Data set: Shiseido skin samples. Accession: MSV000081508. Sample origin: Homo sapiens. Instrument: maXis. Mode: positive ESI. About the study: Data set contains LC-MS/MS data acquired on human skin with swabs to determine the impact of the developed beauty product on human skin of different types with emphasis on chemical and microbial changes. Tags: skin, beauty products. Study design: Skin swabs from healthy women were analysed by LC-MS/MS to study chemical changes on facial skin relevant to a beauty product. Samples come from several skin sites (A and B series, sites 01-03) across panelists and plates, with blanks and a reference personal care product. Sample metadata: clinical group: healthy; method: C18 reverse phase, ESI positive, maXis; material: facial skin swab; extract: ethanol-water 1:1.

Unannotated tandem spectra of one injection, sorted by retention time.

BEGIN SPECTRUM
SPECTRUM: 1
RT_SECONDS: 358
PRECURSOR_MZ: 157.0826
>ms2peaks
157.0823 , 1.00
138.9973 , 0.15
127.0650 , 0.06
END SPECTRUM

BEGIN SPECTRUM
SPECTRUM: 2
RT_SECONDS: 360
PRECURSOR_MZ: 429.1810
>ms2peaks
411.1714 , 1.00
323.3106 , 0.34
429.1856 , 0.33
412.1800 , 0.21
331.2193 , 0.16
243.1652 , 0.14
426.3754 , 0.12
393.1654 , 0.09
427.3821 , 0.09
324.3227 , 0.08
END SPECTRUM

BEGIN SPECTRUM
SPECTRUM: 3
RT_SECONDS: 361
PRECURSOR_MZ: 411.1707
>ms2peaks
411.1719 , 1.00
331.2144 , 0.43
393.1557 , 0.19
349.2288 , 0.12
313.2036 , 0.11
261.1765 , 0.09
225.1558 , 0.09
332.2188 , 0.08
241.1469 , 0.07
287.1916 , 0.06
END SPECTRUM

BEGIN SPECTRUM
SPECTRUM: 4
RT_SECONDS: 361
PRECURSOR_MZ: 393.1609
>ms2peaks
241.1530 , 1.00
297.2402 , 0.94
331.2216 , 0.83
393.1643 , 0.77
329.1976 , 0.68
305.2083 , 0.50
207.1372 , 0.36
116.9854 , 0.32
298.2446 , 0.32
225.1497 , 0.32
END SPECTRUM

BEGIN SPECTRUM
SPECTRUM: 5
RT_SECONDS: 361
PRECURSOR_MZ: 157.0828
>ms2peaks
157.0839 , 1.00
133.9830 , 0.14
143.2038 , 0.03
END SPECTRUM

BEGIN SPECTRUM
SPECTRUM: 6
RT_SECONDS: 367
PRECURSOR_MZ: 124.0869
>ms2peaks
124.0888 , 1.00
79.0538 , 0.20
END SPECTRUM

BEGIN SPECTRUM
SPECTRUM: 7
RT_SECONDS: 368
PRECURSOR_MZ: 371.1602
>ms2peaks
371.1622 , 1.00
369.1641 , 0.42
190.9506 , 0.38
154.9329 , 0.25
208.9645 , 0.16
120.9306 , 0.12
271.1982 , 0.10
305.3201 , 0.10
192.8792 , 0.09
274.2356 , 0.09
END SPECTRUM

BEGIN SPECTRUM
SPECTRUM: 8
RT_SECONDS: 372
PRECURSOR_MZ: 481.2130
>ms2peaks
481.2126 , 1.00
401.2567 , 0.17
419.2649 , 0.16
261.1730 , 0.12
259.1593 , 0.09
376.2500 , 0.07
349.1783 , 0.07
420.2789 , 0.06
244.1615 , 0.05
115.0722 , 0.05
END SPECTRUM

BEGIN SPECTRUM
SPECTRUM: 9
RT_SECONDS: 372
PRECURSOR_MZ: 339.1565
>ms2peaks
339.1566 , 1.00
142.9376 , 0.35
337.0999 , 0.14
273.1605 , 0.12
168.0338 , 0.09
160.9454 , 0.09
173.1345 , 0.07
276.1709 , 0.07
294.2147 , 0.05
256.2546 , 0.05
END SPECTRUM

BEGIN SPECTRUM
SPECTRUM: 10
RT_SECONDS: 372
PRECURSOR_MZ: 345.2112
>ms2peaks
345.2099 , 1.00
309.0244 , 0.37
302.6795 , 0.27
240.2340 , 0.25
327.1888 , 0.23
209.0625 , 0.22
328.1709 , 0.22
203.1718 , 0.20
199.0421 , 0.16
109.0998 , 0.13
END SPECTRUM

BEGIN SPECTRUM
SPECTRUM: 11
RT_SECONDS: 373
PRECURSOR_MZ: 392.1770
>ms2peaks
369.1626 , 1.00
387.1744 , 0.91
190.9514 , 0.41
388.1701 , 0.36
370.1632 , 0.35
264.9220 , 0.34
371.2119 , 0.30
373.2934 , 0.30
367.8956 , 0.29
172.9407 , 0.28
END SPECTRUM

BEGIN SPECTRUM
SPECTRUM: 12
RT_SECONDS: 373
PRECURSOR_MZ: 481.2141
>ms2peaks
227.1987 , 1.00
481.2184 , 0.69
450.2741 , 0.34
133.0883 , 0.26
228.2017 , 0.23
461.2370 , 0.13
219.1192 , 0.12
261.1791 , 0.12
443.3251 , 0.11
417.2365 , 0.11
END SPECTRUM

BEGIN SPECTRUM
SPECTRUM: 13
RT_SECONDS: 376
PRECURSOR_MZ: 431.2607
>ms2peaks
431.2605 , 1.00
227.2011 , 0.31
428.7635 , 0.11
133.0846 , 0.11
310.9119 , 0.08
429.3308 , 0.07
429.3149 , 0.06
241.1170 , 0.05
230.9299 , 0.04
429.2667 , 0.04
END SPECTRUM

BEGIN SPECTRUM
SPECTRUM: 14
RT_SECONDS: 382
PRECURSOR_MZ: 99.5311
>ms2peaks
79.0195 , 1.00
97.0230 , 0.84
87.0017 , 0.65
91.0268 , 0.20
END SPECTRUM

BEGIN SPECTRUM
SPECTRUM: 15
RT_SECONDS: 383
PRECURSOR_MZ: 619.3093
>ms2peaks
619.3094 , 1.00
499.3578 , 0.10
500.3581 , 0.04
617.4166 , 0.03
515.7621 , 0.03
501.3691 , 0.02
581.7399 , 0.02
539.4178 , 0.02
617.3542 , 0.02
581.2103 , 0.02
END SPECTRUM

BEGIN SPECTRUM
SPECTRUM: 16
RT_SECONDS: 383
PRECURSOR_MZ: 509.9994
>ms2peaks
507.4856 , 1.00
498.4906 , 0.75
507.9992 , 0.48
349.2332 , 0.47
224.1686 , 0.47
247.0522 , 0.47
480.4936 , 0.44
342.9750 , 0.43
370.1671 , 0.43
391.9324 , 0.41
END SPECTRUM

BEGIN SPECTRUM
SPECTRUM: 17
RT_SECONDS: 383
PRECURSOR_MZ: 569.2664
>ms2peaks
569.2708 , 1.00
547.7081 , 0.21
489.3154 , 0.20
211.0855 , 0.18
417.7418 , 0.17
466.2257 , 0.16
368.8838 , 0.15
131.9765 , 0.15
522.9355 , 0.14
391.9645 , 0.14
END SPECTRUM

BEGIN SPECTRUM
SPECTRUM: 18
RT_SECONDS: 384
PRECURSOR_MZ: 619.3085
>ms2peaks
619.3116 , 1.00
499.3600 , 0.12
539.3488 , 0.09
608.3474 , 0.06
617.3919 , 0.06
497.2093 , 0.06
539.4130 , 0.06
236.1494 , 0.06
250.1050 , 0.06
418.8875 , 0.05
END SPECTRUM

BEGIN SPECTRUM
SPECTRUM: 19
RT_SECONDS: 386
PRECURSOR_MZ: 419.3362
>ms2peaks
359.3000 , 1.00
360.3028 , 0.43
308.9167 , 0.41
246.9777 , 0.40
190.9504 , 0.36
289.6795 , 0.35
383.1563 , 0.33
235.8930 , 0.33
417.2188 , 0.31
244.7890 , 0.29
END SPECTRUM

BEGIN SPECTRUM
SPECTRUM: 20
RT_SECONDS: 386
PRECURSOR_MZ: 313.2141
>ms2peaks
313.2160 , 1.00
223.2037 , 0.26
107.0896 , 0.22
155.1417 , 0.16
287.0573 , 0.16
95.0850 , 0.15
297.1320 , 0.14
266.8563 , 0.12
311.1209 , 0.12
123.1183 , 0.11
END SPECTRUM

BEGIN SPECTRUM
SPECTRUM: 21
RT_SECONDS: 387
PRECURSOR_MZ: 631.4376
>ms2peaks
631.4387 , 1.00
629.8956 , 0.08
538.4447 , 0.07
177.1119 , 0.07
628.4610 , 0.07
263.8401 , 0.07
117.0855 , 0.06
609.8624 , 0.06
437.8094 , 0.06
603.6435 , 0.06
END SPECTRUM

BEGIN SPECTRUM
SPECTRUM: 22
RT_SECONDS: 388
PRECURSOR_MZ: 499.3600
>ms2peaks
499.3583 , 1.00
133.0852 , 0.27
497.3155 , 0.17
237.1664 , 0.11
166.0061 , 0.10
421.2363 , 0.09
243.1488 , 0.09
113.1295 , 0.09
329.9038 , 0.08
469.7839 , 0.08
END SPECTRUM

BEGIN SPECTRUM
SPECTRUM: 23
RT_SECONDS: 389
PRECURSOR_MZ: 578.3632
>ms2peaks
578.3645 , 1.00
575.8664 , 0.15
177.1084 , 0.13
575.4146 , 0.11
262.8387 , 0.11
197.1022 , 0.09
576.3818 , 0.09
382.6977 , 0.09
144.0773 , 0.08
177.1340 , 0.08
END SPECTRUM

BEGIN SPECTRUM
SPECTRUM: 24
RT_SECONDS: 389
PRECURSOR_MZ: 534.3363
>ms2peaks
534.3369 , 1.00
133.0845 , 0.17
531.3865 , 0.10
523.8531 , 0.06
531.8391 , 0.06
531.3375 , 0.05
174.0732 , 0.05
233.0731 , 0.05
532.3553 , 0.04
442.2628 , 0.04
END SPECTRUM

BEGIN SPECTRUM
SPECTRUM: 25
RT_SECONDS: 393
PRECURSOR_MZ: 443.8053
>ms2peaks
99.1177 , 1.00
385.1799 , 0.98
133.0883 , 0.90
144.0762 , 0.82
419.2883 , 0.74
426.1673 , 0.72
351.1972 , 0.67
441.2109 , 0.64
377.2354 , 0.57
435.8044 , 0.52
END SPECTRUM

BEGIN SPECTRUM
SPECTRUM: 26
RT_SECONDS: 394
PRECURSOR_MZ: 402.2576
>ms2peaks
402.2578 , 1.00
385.1813 , 0.63
400.2514 , 0.46
399.7597 , 0.30
362.0371 , 0.25
183.0887 , 0.22
249.1097 , 0.22
381.2033 , 0.22
399.2741 , 0.21
356.1837 , 0.20
END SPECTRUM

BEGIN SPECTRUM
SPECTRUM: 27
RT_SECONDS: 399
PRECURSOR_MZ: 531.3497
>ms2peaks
531.3520 , 1.00
473.3430 , 0.08
489.3083 , 0.02
474.3542 , 0.01
473.1870 , 0.01
492.3599 , 0.01
245.1548 , 0.01
250.1440 , 0.01
133.0821 , 0.01
454.2401 , 0.01
END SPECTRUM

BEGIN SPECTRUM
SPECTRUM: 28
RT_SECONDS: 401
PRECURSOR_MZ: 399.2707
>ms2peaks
399.2732 , 1.00
387.8713 , 0.34
297.2339 , 0.29
317.2500 , 0.28
359.1916 , 0.26
281.2458 , 0.24
175.1454 , 0.24
271.1730 , 0.22
376.1887 , 0.21
200.9978 , 0.21
END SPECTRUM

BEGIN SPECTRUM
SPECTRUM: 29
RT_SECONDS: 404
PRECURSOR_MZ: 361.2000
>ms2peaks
281.2402 , 1.00
282.2535 , 0.30
233.0691 , 0.21
137.1670 , 0.20
279.2772 , 0.19
317.1751 , 0.18
330.9543 , 0.16
129.0189 , 0.16
288.0591 , 0.14
283.1310 , 0.13
END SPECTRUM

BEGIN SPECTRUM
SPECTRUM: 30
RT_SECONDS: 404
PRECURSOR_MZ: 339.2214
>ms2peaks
291.9503 , 1.00
109.1069 , 0.93
305.1374 , 0.93
337.0952 , 0.91
250.1244 , 0.77
307.3801 , 0.70
274.9181 , 0.62
264.2447 , 0.60
85.0987 , 0.58
292.8662 , 0.55
END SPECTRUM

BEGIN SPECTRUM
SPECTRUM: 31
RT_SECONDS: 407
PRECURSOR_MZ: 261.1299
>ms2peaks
261.1294 , 1.00
176.8953 , 0.09
225.0806 , 0.08
204.9159 , 0.08
203.0993 , 0.06
232.0534 , 0.04
END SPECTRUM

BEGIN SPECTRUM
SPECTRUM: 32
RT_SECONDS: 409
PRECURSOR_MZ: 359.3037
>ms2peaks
299.2775 , 1.00
175.1491 , 0.52
203.1822 , 0.43
137.1304 , 0.41
159.1147 , 0.34
187.1483 , 0.34
316.3108 , 0.31
226.2169 , 0.28
192.1841 , 0.25
357.2469 , 0.25
END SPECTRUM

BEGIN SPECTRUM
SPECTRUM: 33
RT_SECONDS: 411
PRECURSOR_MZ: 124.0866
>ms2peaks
124.0858 , 1.00
123.0826 , 0.18
124.0439 , 0.07
END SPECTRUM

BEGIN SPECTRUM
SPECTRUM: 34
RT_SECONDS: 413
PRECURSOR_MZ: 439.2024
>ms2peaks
439.2022 , 1.00
421.1899 , 0.42
359.2430 , 0.41
289.2019 , 0.21
271.1919 , 0.21
239.1458 , 0.19
421.3593 , 0.17
341.2356 , 0.17
287.1970 , 0.13
422.1906 , 0.12
END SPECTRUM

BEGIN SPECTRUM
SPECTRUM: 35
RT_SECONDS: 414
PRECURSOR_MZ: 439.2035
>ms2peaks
439.2054 , 1.00
421.1966 , 0.73
239.1459 , 0.54
271.1934 , 0.35
359.2438 , 0.28
289.2050 , 0.22
315.2174 , 0.21
377.2519 , 0.20
437.3007 , 0.19
341.2414 , 0.18
END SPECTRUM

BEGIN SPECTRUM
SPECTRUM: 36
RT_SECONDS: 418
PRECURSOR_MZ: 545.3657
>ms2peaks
471.3289 , 1.00
545.3647 , 0.72
472.3333 , 0.37
251.0835 , 0.26
542.5270 , 0.26
89.0591 , 0.26
233.0905 , 0.26
233.0647 , 0.25
251.9054 , 0.25
321.7310 , 0.25
END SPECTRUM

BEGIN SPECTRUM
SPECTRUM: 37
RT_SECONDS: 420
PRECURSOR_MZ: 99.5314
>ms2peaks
88.0227 , 1.00
88.5272 , 0.25
90.5247 , 0.11
END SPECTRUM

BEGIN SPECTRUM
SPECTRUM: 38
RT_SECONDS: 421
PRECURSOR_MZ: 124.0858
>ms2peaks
124.0872 , 1.00
124.0422 , 0.25
123.0939 , 0.25
END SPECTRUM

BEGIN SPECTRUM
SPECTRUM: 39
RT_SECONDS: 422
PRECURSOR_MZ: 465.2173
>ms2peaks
465.2182 , 1.00
271.1933 , 0.18
403.2730 , 0.17
306.1457 , 0.10
360.2466 , 0.10
287.1921 , 0.10
315.2213 , 0.09
438.1752 , 0.09
207.0552 , 0.08
367.8920 , 0.08
END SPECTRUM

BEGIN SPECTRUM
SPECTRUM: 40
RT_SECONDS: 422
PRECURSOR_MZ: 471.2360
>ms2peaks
471.2339 , 1.00
391.2816 , 0.06
456.1986 , 0.05
320.0072 , 0.05
293.2376 , 0.05
311.8658 , 0.05
392.3384 , 0.05
469.4632 , 0.04
256.1844 , 0.04
305.1995 , 0.04
END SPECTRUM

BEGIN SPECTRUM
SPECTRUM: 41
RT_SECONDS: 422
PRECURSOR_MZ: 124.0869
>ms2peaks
124.0835 , 1.00
105.0028 , 0.24
89.9393 , 0.23
END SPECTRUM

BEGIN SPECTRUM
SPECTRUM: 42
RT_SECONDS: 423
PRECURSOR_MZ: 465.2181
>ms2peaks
465.2225 , 1.00
403.2744 , 0.46
287.1918 , 0.40
271.1953 , 0.38
377.2545 , 0.37
315.2279 , 0.29
333.2234 , 0.19
325.8333 , 0.19
385.2661 , 0.19
277.1653 , 0.18
END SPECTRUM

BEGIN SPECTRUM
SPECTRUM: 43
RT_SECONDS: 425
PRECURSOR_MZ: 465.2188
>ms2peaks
465.2171 , 1.00
369.2948 , 0.17
315.2259 , 0.15
289.1984 , 0.13
287.1864 , 0.12
271.1950 , 0.12
403.2684 , 0.12
359.2461 , 0.11
404.2714 , 0.09
261.1331 , 0.09
END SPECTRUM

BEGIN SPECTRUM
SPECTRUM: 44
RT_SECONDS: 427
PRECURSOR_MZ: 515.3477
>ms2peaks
515.3525 , 1.00
99.0477 , 0.68
226.2224 , 0.67
490.7838 , 0.63
513.3416 , 0.62
490.8267 , 0.58
200.9175 , 0.54
215.9338 , 0.53
512.8524 , 0.53
83.0851 , 0.51
END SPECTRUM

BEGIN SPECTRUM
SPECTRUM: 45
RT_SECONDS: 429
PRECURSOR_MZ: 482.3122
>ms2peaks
482.3134 , 1.00
466.2258 , 0.20
479.3065 , 0.15
327.2882 , 0.14
323.1779 , 0.14
133.0826 , 0.13
164.1254 , 0.13
359.8762 , 0.13
241.2122 , 0.12
251.0513 , 0.12
END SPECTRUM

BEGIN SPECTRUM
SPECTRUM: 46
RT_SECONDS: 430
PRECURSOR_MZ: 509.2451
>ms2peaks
509.2450 , 1.00
283.2619 , 0.21
403.2750 , 0.14
271.1889 , 0.14
429.2891 , 0.13
289.2021 , 0.10
133.0851 , 0.10
499.9812 , 0.07
258.2056 , 0.06
380.9372 , 0.06
END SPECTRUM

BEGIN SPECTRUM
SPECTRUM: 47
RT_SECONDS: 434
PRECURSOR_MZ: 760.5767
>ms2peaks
760.5723 , 1.00
640.8840 , 0.20
311.2914 , 0.19
177.1140 , 0.16
320.1818 , 0.16
758.4536 , 0.14
578.5753 , 0.13
399.3113 , 0.12
622.3447 , 0.12
739.9968 , 0.12
END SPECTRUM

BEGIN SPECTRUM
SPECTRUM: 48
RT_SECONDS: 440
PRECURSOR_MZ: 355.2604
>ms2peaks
355.2567 , 1.00
107.1433 , 0.24
165.0437 , 0.24
353.2675 , 0.23
238.0565 , 0.21
321.2218 , 0.19
331.3007 , 0.18
247.2357 , 0.17
123.1236 , 0.16
232.9494 , 0.16
END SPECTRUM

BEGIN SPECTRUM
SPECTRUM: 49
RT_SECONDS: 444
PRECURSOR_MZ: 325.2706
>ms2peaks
325.2715 , 1.00
278.1116 , 0.12
212.9395 , 0.09
309.2426 , 0.07
153.0605 , 0.06
245.1158 , 0.05
323.1681 , 0.04
193.1408 , 0.04
275.2965 , 0.02
300.0645 , 0.02
END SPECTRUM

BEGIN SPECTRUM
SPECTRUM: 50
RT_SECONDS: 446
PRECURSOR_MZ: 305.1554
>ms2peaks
305.1544 , 1.00
240.8696 , 0.09
294.0631 , 0.07
262.9004 , 0.05
303.1463 , 0.04
END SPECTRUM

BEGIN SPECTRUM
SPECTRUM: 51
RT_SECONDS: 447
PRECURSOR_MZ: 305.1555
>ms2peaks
305.1588 , 1.00
161.0136 , 0.11
174.0756 , 0.10
217.0373 , 0.06
250.7322 , 0.04
276.8590 , 0.04
92.9597 , 0.02
END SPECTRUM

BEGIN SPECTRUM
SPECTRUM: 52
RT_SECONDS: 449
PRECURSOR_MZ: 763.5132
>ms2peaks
763.5169 , 1.00
761.4919 , 0.07
549.6642 , 0.04
757.4217 , 0.04
759.5342 , 0.04
636.3858 , 0.04
557.4725 , 0.03
733.4703 , 0.03
133.0826 , 0.03
383.2087 , 0.03
END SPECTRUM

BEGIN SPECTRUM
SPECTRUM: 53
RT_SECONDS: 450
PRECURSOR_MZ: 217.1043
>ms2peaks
80.9475 , 1.00
174.1031 , 0.96
197.4898 , 0.17
END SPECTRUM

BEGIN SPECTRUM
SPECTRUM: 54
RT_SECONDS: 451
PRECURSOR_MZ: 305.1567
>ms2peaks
305.1570 , 1.00
303.1386 , 0.12
243.8798 , 0.10
234.1842 , 0.09
158.9621 , 0.07
303.2035 , 0.06
206.1067 , 0.06
121.1036 , 0.04
216.7865 , 0.02
END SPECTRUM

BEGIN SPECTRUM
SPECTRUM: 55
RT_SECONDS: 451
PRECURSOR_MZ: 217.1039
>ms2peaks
217.1069 , 1.00
182.8976 , 0.14
176.0929 , 0.11
END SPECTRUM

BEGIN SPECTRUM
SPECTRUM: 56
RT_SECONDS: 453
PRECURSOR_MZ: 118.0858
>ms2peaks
118.0864 , 1.00
100.0229 , 0.16
END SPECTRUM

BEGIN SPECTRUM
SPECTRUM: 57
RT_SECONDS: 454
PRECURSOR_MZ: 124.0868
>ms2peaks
124.0875 , 1.00
123.0923 , 0.25
END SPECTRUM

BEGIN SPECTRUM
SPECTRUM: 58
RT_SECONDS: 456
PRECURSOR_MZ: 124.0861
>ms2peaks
124.0882 , 1.00
124.0387 , 0.36
123.0908 , 0.16
123.1149 , 0.16
END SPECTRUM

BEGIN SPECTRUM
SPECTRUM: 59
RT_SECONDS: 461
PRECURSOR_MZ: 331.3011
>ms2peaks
302.8328 , 1.00
329.1859 , 0.97
310.8467 , 0.89
313.2888 , 0.76
329.2324 , 0.74
177.0999 , 0.72
145.1039 , 0.68
149.0603 , 0.65
221.2458 , 0.63
285.2728 , 0.60
END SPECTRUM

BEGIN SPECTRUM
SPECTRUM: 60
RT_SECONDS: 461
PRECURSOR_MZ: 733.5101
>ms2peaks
733.5051 , 1.00
731.4927 , 0.08
327.8208 , 0.07
731.5405 , 0.07
708.8240 , 0.07
730.9603 , 0.06
654.5200 , 0.05
703.4446 , 0.05
337.1798 , 0.05
135.1054 , 0.05
END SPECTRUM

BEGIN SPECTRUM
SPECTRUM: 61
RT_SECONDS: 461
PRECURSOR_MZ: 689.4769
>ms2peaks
689.4792 , 1.00
687.4534 , 0.06
250.8036 , 0.05
428.3211 , 0.05
604.7630 , 0.05
135.0070 , 0.04
201.1532 , 0.04
326.7257 , 0.04
441.2771 , 0.04
670.1400 , 0.04
END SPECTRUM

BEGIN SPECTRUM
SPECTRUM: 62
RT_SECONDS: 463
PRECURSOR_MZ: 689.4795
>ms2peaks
689.4794 , 1.00
196.1075 , 0.04
158.9635 , 0.03
630.1834 , 0.03
349.8948 , 0.03
405.2079 , 0.03
551.1763 , 0.03
364.0944 , 0.03
301.1976 , 0.02
687.5037 , 0.02
END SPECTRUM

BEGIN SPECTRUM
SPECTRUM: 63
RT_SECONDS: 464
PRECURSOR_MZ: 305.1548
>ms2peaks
305.1579 , 1.00
227.2212 , 0.11
266.1350 , 0.11
303.2904 , 0.09
289.9252 , 0.07
END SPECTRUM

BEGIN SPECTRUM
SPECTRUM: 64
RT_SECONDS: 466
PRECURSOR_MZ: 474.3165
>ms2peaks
89.0610 , 1.00
251.0695 , 0.64
133.0823 , 0.48
232.8600 , 0.40
448.7486 , 0.39
371.9529 , 0.35
443.3094 , 0.33
336.8642 , 0.30
362.1889 , 0.29
313.2680 , 0.26
END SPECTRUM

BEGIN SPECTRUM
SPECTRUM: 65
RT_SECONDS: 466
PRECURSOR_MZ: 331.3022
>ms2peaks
331.3013 , 1.00
313.2918 , 0.36
155.9475 , 0.34
251.2739 , 0.33
329.1949 , 0.33
292.8934 , 0.31
176.0694 , 0.29
124.1214 , 0.28
315.2714 , 0.26
107.0742 , 0.23
END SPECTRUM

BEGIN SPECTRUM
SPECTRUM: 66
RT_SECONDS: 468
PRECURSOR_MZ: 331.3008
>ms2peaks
198.0793 , 1.00
147.0796 , 0.95
113.0782 , 0.44
329.2737 , 0.42
221.0322 , 0.41
265.8845 , 0.41
117.0747 , 0.40
310.8423 , 0.36
213.0073 , 0.35
313.7276 , 0.30
END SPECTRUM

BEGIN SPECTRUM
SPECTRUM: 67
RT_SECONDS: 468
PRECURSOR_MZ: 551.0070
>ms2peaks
537.0005 , 1.00
549.3751 , 0.70
535.4296 , 0.64
311.2907 , 0.56
527.9997 , 0.53
255.1800 , 0.53
312.2981 , 0.53
528.9974 , 0.47
297.2724 , 0.40
95.0143 , 0.39
END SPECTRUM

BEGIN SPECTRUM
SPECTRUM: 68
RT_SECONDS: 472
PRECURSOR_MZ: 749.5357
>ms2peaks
749.5350 , 1.00
747.4928 , 0.02
200.1011 , 0.02
747.5444 , 0.02
367.3484 , 0.02
176.8800 , 0.02
365.3339 , 0.02
177.1270 , 0.02
435.1133 , 0.02
439.1904 , 0.01
END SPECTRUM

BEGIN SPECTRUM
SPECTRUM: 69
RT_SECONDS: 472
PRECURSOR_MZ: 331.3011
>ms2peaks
331.2987 , 1.00
97.1012 , 0.45
198.0785 , 0.44
95.0153 , 0.29
178.0932 , 0.27
313.2920 , 0.24
112.1209 , 0.23
113.0839 , 0.18
117.0723 , 0.17
147.0804 , 0.16
END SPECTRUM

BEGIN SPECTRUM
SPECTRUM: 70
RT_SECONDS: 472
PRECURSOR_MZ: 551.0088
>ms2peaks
311.2926 , 1.00
539.0018 , 0.40
536.9992 , 0.39
537.9963 , 0.33
548.4979 , 0.28
135.0032 , 0.27
532.4036 , 0.26
536.4183 , 0.25
548.3969 , 0.24
160.1254 , 0.23
END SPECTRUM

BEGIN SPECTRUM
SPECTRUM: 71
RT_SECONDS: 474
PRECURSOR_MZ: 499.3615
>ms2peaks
499.3619 , 1.00
497.3416 , 0.23
332.2058 , 0.10
205.0845 , 0.10
305.1759 , 0.09
319.1646 , 0.08
269.2425 , 0.08
446.8601 , 0.08
383.3235 , 0.07
334.2338 , 0.07
END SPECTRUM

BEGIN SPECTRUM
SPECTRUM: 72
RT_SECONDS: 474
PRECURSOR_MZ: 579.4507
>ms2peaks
311.2949 , 1.00
312.3007 , 0.33
579.4437 , 0.25
207.1252 , 0.12
577.4909 , 0.09
145.0891 , 0.09
142.0533 , 0.08
239.2620 , 0.07
473.3826 , 0.07
90.9783 , 0.07
END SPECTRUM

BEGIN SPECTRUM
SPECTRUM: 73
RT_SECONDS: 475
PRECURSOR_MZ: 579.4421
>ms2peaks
311.2934 , 1.00
579.4501 , 0.19
312.2975 , 0.14
576.4404 , 0.10
291.0262 , 0.10
577.4562 , 0.09
576.5761 , 0.09
238.9619 , 0.08
513.3803 , 0.08
291.1589 , 0.08
END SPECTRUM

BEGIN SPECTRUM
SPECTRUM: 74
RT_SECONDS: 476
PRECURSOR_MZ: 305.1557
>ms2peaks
305.1577 , 1.00
194.8680 , 0.12
199.1652 , 0.08
288.8689 , 0.07
287.1484 , 0.06
143.0837 , 0.02
END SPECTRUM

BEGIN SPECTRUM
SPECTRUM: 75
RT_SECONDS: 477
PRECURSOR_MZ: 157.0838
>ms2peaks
157.0825 , 1.00
115.0479 , 0.19
133.9788 , 0.17
115.9627 , 0.13
112.0269 , 0.04
END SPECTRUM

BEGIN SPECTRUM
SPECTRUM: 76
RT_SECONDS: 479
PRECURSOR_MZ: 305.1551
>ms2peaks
305.1551 , 1.00
256.8652 , 0.10
218.8883 , 0.01
END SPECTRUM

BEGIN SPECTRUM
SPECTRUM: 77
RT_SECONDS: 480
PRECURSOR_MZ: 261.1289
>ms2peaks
261.1310 , 1.00
184.1020 , 0.09
215.8692 , 0.06
244.1381 , 0.05
END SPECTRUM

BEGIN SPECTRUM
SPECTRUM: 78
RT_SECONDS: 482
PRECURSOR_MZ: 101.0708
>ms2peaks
101.0698 , 1.00
END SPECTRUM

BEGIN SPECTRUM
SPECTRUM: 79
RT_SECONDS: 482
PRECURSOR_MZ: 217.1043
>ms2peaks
217.1003 , 1.00
143.0113 , 0.17
80.9481 , 0.17
159.0511 , 0.16
193.9588 , 0.13
135.9237 , 0.11
167.9604 , 0.04
END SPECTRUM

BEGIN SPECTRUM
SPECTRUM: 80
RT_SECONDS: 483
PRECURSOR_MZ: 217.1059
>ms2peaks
193.9629 , 1.00
148.0892 , 0.92
177.1036 , 0.40
154.0139 , 0.13
END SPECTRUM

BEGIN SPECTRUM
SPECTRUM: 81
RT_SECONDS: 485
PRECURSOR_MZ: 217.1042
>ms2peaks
217.1051 , 1.00
169.9532 , 0.10
200.0393 , 0.03
END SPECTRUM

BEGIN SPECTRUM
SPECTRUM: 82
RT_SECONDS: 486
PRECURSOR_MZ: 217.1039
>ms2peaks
217.1041 , 1.00
200.9249 , 0.18
153.9346 , 0.15
141.9391 , 0.15
END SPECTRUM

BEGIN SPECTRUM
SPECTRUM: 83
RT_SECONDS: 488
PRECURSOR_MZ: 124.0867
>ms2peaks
124.0864 , 1.00
84.0657 , 0.02
END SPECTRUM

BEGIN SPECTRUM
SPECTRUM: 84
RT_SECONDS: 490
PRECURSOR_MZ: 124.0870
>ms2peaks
124.0873 , 1.00
123.0939 , 0.10
123.0542 , 0.06
123.9640 , 0.05
124.0360 , 0.04
124.1343 , 0.04
END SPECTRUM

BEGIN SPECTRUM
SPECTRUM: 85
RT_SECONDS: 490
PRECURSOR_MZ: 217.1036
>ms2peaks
217.1042 , 1.00
160.0487 , 0.17
175.0974 , 0.15
END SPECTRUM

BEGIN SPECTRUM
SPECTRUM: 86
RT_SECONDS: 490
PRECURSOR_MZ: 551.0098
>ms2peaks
527.9893 , 1.00
538.5135 , 0.47
536.9875 , 0.46
528.9940 , 0.41
549.3727 , 0.39
540.5642 , 0.32
547.8751 , 0.29
337.9312 , 0.28
541.0074 , 0.27
492.3257 , 0.27
END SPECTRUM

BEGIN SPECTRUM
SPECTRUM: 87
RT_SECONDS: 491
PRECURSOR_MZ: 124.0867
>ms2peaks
124.0868 , 1.00
123.0923 , 0.25
123.9646 , 0.06
124.0534 , 0.04
END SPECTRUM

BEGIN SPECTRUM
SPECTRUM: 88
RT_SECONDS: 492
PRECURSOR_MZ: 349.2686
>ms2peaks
331.3018 , 1.00
147.0020 , 0.52
347.1903 , 0.50
308.8590 , 0.46
228.1293 , 0.44
195.1708 , 0.42
180.0392 , 0.41
347.1461 , 0.32
END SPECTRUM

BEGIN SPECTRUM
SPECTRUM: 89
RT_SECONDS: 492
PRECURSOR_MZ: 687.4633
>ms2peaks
687.4625 , 1.00
685.4924 , 0.21
684.4722 , 0.09
113.0583 , 0.08
310.1685 , 0.07
646.8509 , 0.07
292.8349 , 0.06
272.7933 , 0.06
651.0977 , 0.06
133.0819 , 0.06
END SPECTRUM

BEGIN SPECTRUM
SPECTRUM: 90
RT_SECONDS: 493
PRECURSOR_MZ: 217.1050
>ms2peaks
217.1022 , 1.00
135.9240 , 0.04
END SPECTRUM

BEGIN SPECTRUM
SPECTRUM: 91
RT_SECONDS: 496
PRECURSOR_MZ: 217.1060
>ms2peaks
217.1023 , 1.00
173.0686 , 0.10
END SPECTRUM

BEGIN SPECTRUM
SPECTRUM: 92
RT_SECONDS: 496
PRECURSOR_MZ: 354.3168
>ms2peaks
331.3003 , 1.00
167.1232 , 0.37
149.1216 , 0.25
258.8561 , 0.25
147.0879 , 0.24
247.2116 , 0.24
352.2166 , 0.24
332.3202 , 0.19
302.2517 , 0.15
349.3148 , 0.13
END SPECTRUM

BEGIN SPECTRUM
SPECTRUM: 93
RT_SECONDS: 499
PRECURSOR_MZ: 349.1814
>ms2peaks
349.1812 , 1.00
332.3121 , 0.23
347.2083 , 0.17
286.9137 , 0.15
234.9029 , 0.13
250.9058 , 0.13
256.3048 , 0.04
END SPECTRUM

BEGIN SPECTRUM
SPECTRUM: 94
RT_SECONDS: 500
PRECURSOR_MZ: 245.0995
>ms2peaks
245.0965 , 1.00
213.1131 , 0.14
181.6218 , 0.05
END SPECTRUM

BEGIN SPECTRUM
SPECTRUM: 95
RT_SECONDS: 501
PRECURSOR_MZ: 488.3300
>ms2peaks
488.3320 , 1.00
276.1650 , 0.32
361.1699 , 0.31
89.0625 , 0.30
117.0899 , 0.30
340.3406 , 0.27
254.1418 , 0.26
422.7826 , 0.24
469.3618 , 0.23
418.6999 , 0.21
END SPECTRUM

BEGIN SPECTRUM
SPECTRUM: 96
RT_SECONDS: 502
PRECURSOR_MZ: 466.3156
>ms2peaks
466.3171 , 1.00
193.1247 , 0.38
396.7476 , 0.22
211.0468 , 0.19
320.7875 , 0.18
408.4503 , 0.18
419.2307 , 0.15
464.3882 , 0.11
END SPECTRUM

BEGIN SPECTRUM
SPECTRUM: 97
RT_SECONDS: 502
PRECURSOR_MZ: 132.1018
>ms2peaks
132.1049 , 1.00
117.9620 , 0.42
116.9731 , 0.24
END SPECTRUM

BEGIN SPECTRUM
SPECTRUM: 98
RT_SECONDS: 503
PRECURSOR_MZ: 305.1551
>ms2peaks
305.1576 , 1.00
280.8426 , 0.08
150.9591 , 0.07
285.8124 , 0.07
280.9166 , 0.06
303.2184 , 0.06
281.9109 , 0.06
235.9028 , 0.06
234.1783 , 0.05
303.1029 , 0.05
END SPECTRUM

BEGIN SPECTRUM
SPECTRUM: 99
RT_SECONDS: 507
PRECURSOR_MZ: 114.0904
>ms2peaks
114.0928 , 1.00
86.0576 , 0.16
END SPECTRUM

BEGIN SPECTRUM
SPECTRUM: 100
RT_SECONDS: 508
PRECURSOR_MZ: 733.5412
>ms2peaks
733.5430 , 1.00
675.9197 , 0.04
131.1141 , 0.04
227.0290 , 0.04
81.0860 , 0.04
404.8902 , 0.04
157.1170 , 0.03
281.0535 , 0.03
661.7034 , 0.03
679.1382 , 0.03
END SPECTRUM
